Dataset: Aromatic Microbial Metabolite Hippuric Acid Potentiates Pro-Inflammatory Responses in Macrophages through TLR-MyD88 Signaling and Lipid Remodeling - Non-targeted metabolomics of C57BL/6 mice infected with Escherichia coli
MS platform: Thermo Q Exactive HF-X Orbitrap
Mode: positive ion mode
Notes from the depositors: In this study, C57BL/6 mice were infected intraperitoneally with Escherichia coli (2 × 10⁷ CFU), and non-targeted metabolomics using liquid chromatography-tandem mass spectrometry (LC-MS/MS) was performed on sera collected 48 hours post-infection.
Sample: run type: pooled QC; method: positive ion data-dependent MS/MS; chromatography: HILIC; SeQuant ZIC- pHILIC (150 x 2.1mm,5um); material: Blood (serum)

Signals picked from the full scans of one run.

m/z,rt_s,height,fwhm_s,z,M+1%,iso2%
128.528,969,5.7e5,13,-,-,-
168.952,969,3.3e5,3,-,-,-
128.965,970,1.4e6,8,-,-,-
234.911,970,8.2e5,7,-,-,-
410.883,970,5.6e5,23,-,-,-
537.875,970,5.5e5,11,-,-,-
432.839,971,9.1e5,20,-,-,-
168.942,971,7.6e5,10,-,-,-
274.902,971,6.0e5,6,-,-,-
550.839,971,4.4e5,13,-,-,-
665.822,971,4.3e5,13,-,-,-
526.884,971,6.4e6,16,1,7,-
276.915,971,1.2e6,17,-,-,-
170.951,971,8.4e5,17,-,-,-
128.962,971,8.1e5,15,-,-,-
168.943,971,8.0e5,11,-,-,-
275.940,971,6.1e5,15,-,-,-
128.968,971,4.0e5,5,-,-,-
464.858,971,3.4e5,14,-,-,-
658.776,972,1.8e6,12,-,-,-
234.925,972,8.5e5,17,-,-,-
499.830,972,8.0e5,14,-,-,-
234.911,972,7.8e5,12,-,-,-
348.882,972,6.7e5,22,-,-,-
553.815,972,6.0e5,14,-,-,-
359.923,972,5.3e5,15,-,-,-
448.852,972,4.9e5,14,-,-,-
102.975,972,3.7e5,8,-,-,-
538.829,972,3.0e5,8,-,-,-
341.886,973,1.5e6,16,-,-,-
168.950,973,8.2e5,17,-,-,-
274.920,973,6.2e5,14,-,-,-
319.904,973,6.0e5,16,-,-,-
297.922,973,5.9e5,17,-,-,-
696.822,973,5.4e5,8,-,-,-
506.875,973,5.1e5,8,-,-,-
494.865,973,4.3e5,17,-,-,-
320.905,973,3.7e5,12,-,-,-
190.954,973,3.6e5,13,-,-,-
442.902,974,2.7e6,16,-,-,-
610.867,974,2.0e6,15,-,-,-
581.839,974,6.2e5,12,-,-,-
528.857,974,6.0e5,15,-,-,-
561.830,974,5.5e5,11,-,-,-
583.812,974,5.0e5,13,-,-,-
634.821,974,4.8e5,13,-,-,-
594.803,974,3.7e5,6,-,-,-
486.866,975,3.8e6,14,-,-,-
548.867,975,3.2e6,14,1,11,-
570.848,975,2.6e6,15,-,-,-
508.848,975,2.1e6,15,-,-,-
716.831,975,1.5e6,15,-,-,-
128.949,975,1.1e6,9,-,-,-
579.867,975,1.1e6,13,-,-,-
342.887,975,1.1e6,15,-,-,-
559.857,975,8.7e5,11,-,-,-
497.857,975,7.9e5,7,-,-,-
234.913,975,7.8e5,9,-,-,-
517.866,975,7.5e5,9,-,-,-
623.830,975,6.8e5,10,-,-,-
539.848,975,6.0e5,9,-,-,-
444.874,975,5.0e5,8,-,-,-
186.945,975,3.4e5,28,-,-,-
95.217,975,3.3e5,14,-,-,-
169.981,975,3.0e5,20,-,-,-
424.865,976,5.8e6,14,1,5,-
402.883,976,5.1e6,16,-,-,-
632.849,976,2.6e6,14,-,-,-
654.831,976,1.9e6,14,-,-,-
314.903,976,1.7e6,14,-,-,-
592.830,976,1.7e6,14,-,-,-
614.812,976,1.6e6,14,-,-,-
621.858,976,1.4e6,11,-,-,-
128.966,976,1.2e6,8,-,-,-
676.813,976,1.2e6,12,-,-,-
590.858,976,1.1e6,12,-,-,-
663.849,976,1.1e6,11,-,-,-
360.879,976,1.1e6,12,-,-,-
413.861,976,9.9e5,13,-,-,-
128.944,976,9.1e5,9,-,-,-
413.874,976,9.0e5,11,-,-,-
157.084,976,8.9e5,17,-,-,-
685.831,976,8.7e5,11,-,-,-
643.840,976,8.2e5,10,-,-,-
234.924,976,6.9e5,12,-,-,-
68.727,976,6.7e5,16,-,-,-
605.794,976,5.1e5,13,-,-,-
747.831,976,4.0e5,12,-,-,-
252.929,976,5.1e6,17,-,-,-
530.830,976,2.6e6,13,-,-,-
358.893,976,2.3e6,14,-,-,-
435.856,976,1.9e6,12,-,-,-
393.865,976,1.7e6,11,-,-,-
398.886,976,1.0e6,13,-,-,-
698.795,976,1.0e6,13,-,-,-
541.821,976,9.8e5,9,-,-,-
354.896,976,8.4e5,15,-,-,-
705.840,976,7.7e5,12,-,-,-
738.813,976,7.6e5,13,-,-,-
475.875,976,6.7e5,9,-,-,-
519.839,976,6.4e5,12,-,-,-
129.381,976,6.3e5,5,-,-,-
128.529,976,6.1e5,7,-,-,-
455.865,976,5.6e5,10,-,-,-
370.864,976,5.1e5,18,-,-,-
727.822,976,4.8e5,12,-,-,-
603.821,976,3.9e5,11,-,-,-
85.220,976,3.9e5,14,-,-,-
707.813,976,3.7e5,8,-,-,-
495.884,976,3.5e5,6,-,-,-
360.923,976,3.3e5,10,-,-,-
625.803,976,3.2e5,14,-,-,-
264.900,977,5.0e6,26,-,-,-
286.881,977,3.2e6,24,-,-,-
464.884,977,3.2e6,16,1,8,-
592.805,977,2.9e6,14,-,-,-
326.874,977,2.4e6,21,-,-,-
636.794,977,2.0e6,14,1,9,-
392.846,977,1.9e6,17,-,-,-
466.844,977,1.4e6,14,-,-,-
674.840,977,1.3e6,12,-,-,-
58.729,977,1.0e6,17,-,-,-
58.729,977,8.8e5,17,-,-,-
68.727,977,8.5e5,16,-,-,-
168.951,977,8.3e5,11,-,-,-
466.856,977,6.3e5,12,-,-,-
720.777,977,5.8e5,14,-,-,-
420.868,977,5.7e5,11,-,-,-
477.848,977,5.6e5,6,-,-,-
698.769,977,5.3e5,12,-,-,-
85.219,977,5.2e5,16,-,-,-
572.808,977,5.0e5,4,-,-,-
298.923,977,4.3e5,14,-,-,-
578.847,977,4.0e5,14,-,-,-
571.852,977,3.6e5,5,-,-,-
625.790,977,3.4e5,8,-,-,-
554.816,977,3.2e5,9,-,-,-
371.883,977,3.2e5,17,-,-,-
335.126,977,3.2e5,18,-,-,-
694.849,978,1.2e6,15,-,-,-
173.079,978,1.0e6,24,-,-,-
601.849,978,9.5e5,12,-,-,-
612.839,978,6.6e5,11,-,-,-
217.105,978,5.5e5,25,-,-,-
381.905,978,4.9e5,15,-,-,-
656.803,978,4.9e5,10,-,-,-
633.852,978,4.3e5,13,-,-,-
276.941,978,3.6e5,19,-,-,-
528.889,978,3.2e5,14,-,-,-
128.951,979,3.2e6,6,-,-,-
128.958,979,2.0e6,11,-,-,-
147.999,979,1.2e6,19,-,-,-
128.967,979,1.1e6,3,-,-,-
104.009,979,8.0e5,19,-,-,-
168.942,979,7.3e5,10,-,-,-
234.912,979,7.0e5,7,-,-,-
687.804,979,3.0e5,13,-,-,-
239.089,980,4.0e5,20,-,-,-
106.046,980,3.7e5,17,-,-,-
454.834,980,3.7e5,5,-,-,-
168.952,980,3.2e5,14,-,-,-
538.803,980,3.0e5,16,-,-,-
234.078,981,2.9e6,34,1,13,-
168.943,981,6.0e5,7,-,-,-
78.956,981,3.0e6,3,-,-,-
128.958,981,1.2e6,10,-,-,-
128.966,981,1.1e6,6,-,-,-
568.786,983,4.1e5,11,-,-,-
418.857,983,3.3e5,10,-,-,-
356.857,984,2.6e6,9,-,-,-
396.849,984,1.7e6,9,-,-,-
462.821,984,1.2e6,10,-,-,-
502.814,984,6.2e5,11,-,-,-
374.893,984,5.2e5,8,-,-,-
542.859,984,3.9e5,8,-,-,-
290.885,985,4.9e6,9,-,-,-
290.911,985,9.1e5,9,-,-,-
268.903,985,4.1e5,9,-,-,-
334.875,986,1.1e6,9,-,-,-
312.893,986,1.0e6,9,-,-,-
228.910,986,7.0e5,9,-,-,-
396.875,986,6.2e5,9,-,-,-
224.913,986,5.7e5,8,-,-,-
292.883,986,3.4e5,8,-,-,-
302.856,987,4.6e5,8,-,-,-
440.839,987,3.2e5,10,-,-,-
342.848,987,3.1e5,10,-,-,-
114.092,987,3.3e6,8,-,-,-
84.912,987,3.7e5,14,-,-,-
94.930,989,5.4e6,4,-,-,-
200.895,989,2.2e6,5,-,-,-
122.946,989,1.2e6,11,-,-,-
306.859,989,1.0e6,9,-,-,-
80.954,989,1.0e6,11,-,-,-
280.874,989,8.3e5,10,-,-,-
412.823,989,4.6e5,9,-,-,-
144.925,989,3.5e5,4,-,-,-
149.024,990,4.6e6,29,-,-,-
171.113,990,2.9e6,29,-,-,-
266.866,990,2.1e6,9,-,-,-
176.876,990,1.8e6,4,-,-,-
258.892,990,1.3e6,11,-,-,-
372.831,990,6.8e5,9,-,-,-
328.867,990,3.4e5,9,-,-,-
118.087,991,4.9e6,11,-,-,-
194.085,991,3.3e6,10,-,-,-
214.928,991,3.0e6,4,-,-,-
236.910,991,2.2e6,29,-,-,-
428.797,991,3.4e5,5,-,-,-
388.805,992,4.0e5,6,-,-,-
282.840,993,9.4e5,11,-,-,-
322.833,993,5.2e5,9,-,-,-
232.041,993,3.4e5,20,-,-,-
79.990,994,2.9e6,12,-,-,-
194.085,994,3.8e6,3,-,-,-
96.928,994,1.9e6,6,-,-,-
217.108,994,1.4e6,7,-,-,-
216.868,994,8.9e5,13,-,-,-
173.081,994,5.2e5,29,-,-,-
338.807,994,3.8e5,12,-,-,-
135.102,995,3.3e6,25,-,-,-
138.920,995,1.1e6,12,-,-,-
176.876,996,5.8e6,11,-,-,-
250.052,996,4.5e6,20,1,6,6
171.113,996,3.1e6,7,-,-,-
243.981,996,7.1e5,14,-,-,-
214.928,997,4.4e6,11,-,-,-
298.814,997,6.6e5,13,-,-,-
198.923,997,3.6e5,14,-,-,-
252.884,998,1.7e6,18,-,-,-
178.874,998,1.2e6,12,-,-,-
59.061,1000,1.6e6,12,-,-,-
118.087,1001,4.5e6,3,-,-,-
113.108,1001,2.4e6,30,-,-,-
171.113,1002,3.1e6,4,-,-,-
290.840,1002,7.7e5,13,-,-,-
350.777,1002,3.6e5,12,-,-,-
328.795,1002,3.0e5,12,-,-,-
274.866,1004,1.2e6,20,-,-,-
312.821,1004,6.3e5,15,-,-,-
198.954,1005,2.9e6,5,-,-,-
118.087,1006,4.9e6,7,-,-,-
158.961,1006,4.0e5,20,-,-,-
450.830,1006,3.6e5,12,-,-,-
88.076,1007,4.8e6,4,-,-,-
149.024,1007,4.5e6,17,-,-,-
194.085,1007,4.5e6,9,-,-,-
113.108,1007,2.3e6,6,-,-,-
296.848,1007,5.5e5,24,-,-,-
239.140,1008,1.7e6,26,-,-,-
111.092,1009,1.6e6,47,-,-,-
472.812,1009,3.1e5,10,-,-,-
114.092,1010,3.3e6,14,-,-,-
64.016,1010,8.1e5,40,-,-,-
280.874,1010,3.9e5,13,-,-,-
104.071,1011,3.9e6,27,-,-,-
412.874,1011,6.3e5,17,-,-,-
434.856,1011,5.1e5,14,-,-,-
456.838,1011,3.1e5,12,-,-,-
390.892,1011,3.0e5,20,-,-,-
59.061,1012,1.6e6,9,-,-,-
156.077,1012,5.5e5,45,-,-,-
113.108,1013,2.6e6,12,-,-,-
111.092,1013,1.7e6,4,-,-,-
118.087,1014,4.8e6,4,-,-,-
122.082,1014,3.5e6,6,-,-,-
61.040,1014,1.0e6,34,-,-,-
128.954,1014,7.0e5,23,-,-,-
194.085,1015,5.5e6,12,-,-,-
264.900,1015,3.2e5,21,-,-,-
220.936,1018,2.4e6,45,-,-,-
418.882,1018,7.2e5,34,-,-,-
440.864,1019,3.0e5,26,-,-,-
135.102,1020,3.4e6,14,-,-,-
242.918,1020,9.1e5,24,-,-,-
122.082,1022,3.6e6,8,-,-,-
396.900,1022,1.4e6,62,-,-,-
194.085,1023,5.9e6,10,-,-,-
88.076,1023,5.7e6,19,-,-,-
173.081,1023,5.3e5,21,-,-,-
104.071,1024,5.0e6,18,-,-,-
114.092,1024,3.7e6,23,-,-,-
111.092,1024,1.8e6,14,-,-,-
217.998,1024,1.4e6,143,-,-,-
152.129,1024,1.2e6,22,-,-,-
212.090,1024,4.0e5,31,-,-,-
74.097,1025,1.2e6,45,-,-,-
61.040,1025,1.1e6,13,-,-,-
118.087,1027,5.1e6,14,-,-,-
113.108,1027,2.8e6,9,-,-,-
214.091,1027,2.2e6,46,-,-,-
572.864,1027,5.8e5,64,-,-,-
149.024,1028,5.0e6,6,-,-,-
171.113,1028,3.7e6,33,-,-,-
113.108,1033,2.8e6,4,-,-,-
374.918,1033,2.3e6,124,-,-,-
194.085,1034,5.9e6,5,-,-,-
118.087,1035,5.0e6,6,-,-,-
149.024,1035,4.9e6,6,-,-,-
122.082,1035,3.9e6,12,-,-,-
176.967,1035,3.2e5,17,-,-,-
194.085,1036,5.9e6,6,-,-,-
104.071,1036,4.3e6,4,-,-,-
149.024,1037,4.7e6,5,-,-,-
172.134,1038,1.4e6,66,-,-,-
61.040,1042,1.1e6,28,-,-,-
114.092,1044,3.5e6,56,-,-,-
74.097,1044,1.2e6,5,-,-,-
88.076,1045,5.9e6,19,-,-,-
118.087,1045,5.2e6,17,-,-,-
149.024,1045,5.1e6,16,-,-,-
104.071,1045,5.1e6,29,-,-,-
113.108,1045,3.1e6,13,-,-,-
396.888,1045,3.0e5,125,-,-,-
176.967,1047,3.2e5,19,-,-,-
194.085,1048,6.3e6,16,-,-,-
122.082,1048,3.7e6,55,-,-,-
74.097,1048,1.4e6,19,-,-,-
88.076,1049,5.7e6,11,-,-,-
171.113,1049,3.9e6,16,-,-,-
135.102,1049,3.2e6,14,-,-,-
176.976,1052,3.4e5,47,-,-,-
113.108,1052,3.0e6,13,-,-,-
87.092,1053,9.8e5,72,-,-,-
72.081,1053,8.6e5,85,-,-,-
194.085,1061,6.1e6,5,-,-,-
149.024,1061,5.2e6,16,-,-,-
217.108,1062,1.8e6,94,-,-,-
123.041,1062,1.1e6,111,-,-,-
176.968,1064,3.1e5,24,-,-,-
212.090,1065,4.6e5,33,-,-,-
104.071,1066,4.5e6,3,-,-,-
194.085,1067,6.0e6,4,-,-,-
111.092,1067,2.1e6,28,-,-,-
212.102,1068,6.7e5,134,-,-,-
87.092,1069,8.9e5,5,-,-,-
176.975,1070,7.0e5,7,-,-,-
194.085,1071,6.4e6,4,-,-,-
118.087,1071,4.8e6,13,-,-,-
61.040,1071,1.1e6,16,-,-,-
88.076,1072,5.6e6,20,-,-,-
214.091,1072,2.7e6,35,-,-,-
111.092,1072,2.1e6,9,-,-,-
139.123,1072,9.7e5,36,-,-,-
190.108,1073,1.0e6,107,-,-,-
280.994,1073,8.8e5,133,-,-,-
550.882,1073,6.7e5,121,-,-,-
158.987,1073,3.0e5,163,-,-,-
212.090,1074,4.8e5,15,-,-,-
59.061,1075,1.6e6,13,-,-,-
74.097,1075,1.2e6,14,-,-,-
113.108,1076,3.4e6,13,-,-,-
118.087,1076,5.1e6,20,-,-,-
239.140,1078,2.7e6,89,-,-,-
61.040,1078,1.1e6,7,-,-,-
195.123,1078,3.9e5,17,1,14,-
104.071,1079,5.0e6,11,-,-,-
196.081,1079,3.0e5,149,-,-,-
111.092,1081,1.9e6,4,-,-,-
149.024,1082,5.0e6,11,-,-,-
88.076,1084,5.7e6,5,-,-,-
113.108,1084,3.4e6,10,-,-,-
111.092,1089,2.0e6,8,-,-,-
88.076,1091,5.2e6,4,-,-,-
212.091,1092,5.0e5,13,-,-,-
176.968,1092,3.2e5,4,-,-,-
111.092,1092,2.1e6,5,-,-,-
212.100,1093,6.4e5,5,-,-,-
212.090,1093,5.2e5,26,-,-,-
176.976,1093,3.6e5,16,-,-,-
176.967,1093,3.3e5,15,-,-,-
172.134,1095,1.3e6,43,-,-,-
88.076,1096,5.7e6,9,-,-,-
118.087,1096,4.8e6,3,-,-,-
59.061,1096,1.6e6,7,-,-,-
74.097,1096,1.3e6,17,-,-,-
149.024,1099,5.5e6,19,-,-,-
118.087,1101,4.9e6,12,-,-,-
111.092,1101,2.3e6,15,-,-,-
122.082,1102,3.3e6,16,-,-,-
214.091,1102,2.8e6,22,-,-,-
87.092,1102,1.0e6,32,-,-,-
217.108,1103,1.7e6,12,-,-,-
59.061,1105,1.4e6,7,-,-,-
552.858,1105,3.8e5,74,-,-,-
118.087,1106,4.9e6,4,-,-,-
171.113,1106,4.0e6,62,-,-,-
284.197,1106,9.9e5,151,1,16,-
158.961,1106,7.4e5,129,-,-,-
53.023,1106,6.2e5,102,-,-,-
88.076,1107,5.8e6,11,-,-,-
139.123,1107,1.1e6,51,-,-,-
257.153,1107,1.1e6,134,-,-,-
87.092,1107,1.0e6,7,-,-,-
213.095,1107,4.1e5,130,-,-,-
195.123,1107,3.6e5,20,-,-,-
59.061,1108,1.4e6,10,-,-,-
176.968,1108,3.3e5,14,-,-,-
135.102,1108,3.3e6,21,-,-,-
74.097,1109,1.2e6,5,-,-,-
